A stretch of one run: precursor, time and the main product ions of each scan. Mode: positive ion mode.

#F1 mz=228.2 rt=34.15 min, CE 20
67.1 41
81.1 36
95.1 100
109.1 39

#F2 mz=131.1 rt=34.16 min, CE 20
69.1 17
86.1 100

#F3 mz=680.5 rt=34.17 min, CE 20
607.4 21
608.4 10
663.5 100
664.5 50
665.5 14

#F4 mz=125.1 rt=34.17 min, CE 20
108.0 78
125.1 100

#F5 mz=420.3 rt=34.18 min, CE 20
171.1 100

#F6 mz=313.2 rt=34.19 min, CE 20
91.1 100
149.0 21
311.2 38

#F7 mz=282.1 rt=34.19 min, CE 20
73.0 100
282.1 83

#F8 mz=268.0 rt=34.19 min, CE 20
99.0 14
197.0 13
224.0 60
242.0 57
251.0 100
252.0 27

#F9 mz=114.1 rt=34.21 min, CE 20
70.1 76
114.1 100

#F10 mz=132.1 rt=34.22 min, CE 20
86.1 100

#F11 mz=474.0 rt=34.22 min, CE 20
465.0 81
474.0 100

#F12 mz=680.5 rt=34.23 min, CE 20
607.4 25
663.5 100
664.5 51
665.5 12

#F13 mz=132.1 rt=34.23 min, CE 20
86.1 100

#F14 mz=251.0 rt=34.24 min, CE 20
197.0 61
224.0 96
242.0 100
251.0 66

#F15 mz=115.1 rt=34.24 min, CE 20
70.1 69
72.1 100

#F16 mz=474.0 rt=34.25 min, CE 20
474.0 100

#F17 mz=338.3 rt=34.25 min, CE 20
90.1 100
338.3 91

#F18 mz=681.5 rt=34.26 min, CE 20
607.4 28
608.4 10
663.5 100
664.5 60
665.5 18

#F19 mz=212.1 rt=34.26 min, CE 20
150.1 59
212.1 100

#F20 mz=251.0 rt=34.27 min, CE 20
197.0 73
224.0 96
242.0 100
251.0 67

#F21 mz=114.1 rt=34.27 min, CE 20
70.1 100
114.1 69

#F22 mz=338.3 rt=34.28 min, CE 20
90.1 85
338.3 100

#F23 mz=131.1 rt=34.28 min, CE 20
69.1 17
84.1 17
86.1 100
131.1 16

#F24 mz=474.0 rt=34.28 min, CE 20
465.0 84
474.0 100

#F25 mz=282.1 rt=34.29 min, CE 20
73.0 44
282.1 100

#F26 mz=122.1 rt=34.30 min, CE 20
122.1 100

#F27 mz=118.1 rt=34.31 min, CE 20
70.1 16
72.1 100

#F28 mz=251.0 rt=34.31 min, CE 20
197.0 47
224.0 100
242.0 93
251.0 51

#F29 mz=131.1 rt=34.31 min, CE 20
86.1 100
89.1 24
131.1 15

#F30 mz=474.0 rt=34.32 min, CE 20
465.0 67
474.0 100

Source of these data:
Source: Homo sapiens
Acquired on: Bruker Impact II QqTOF
This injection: material: serum; clinical group: compensated NAFLD-related cirrhosis; method: HILIC; SeQuant ZIC-pHILIC Column; Bruker Impact II QqTOF; chromatography: HILIC; SeQuant ZIC-pHILIC Column
Title: Cirrhosis-related metabolomics study
Repository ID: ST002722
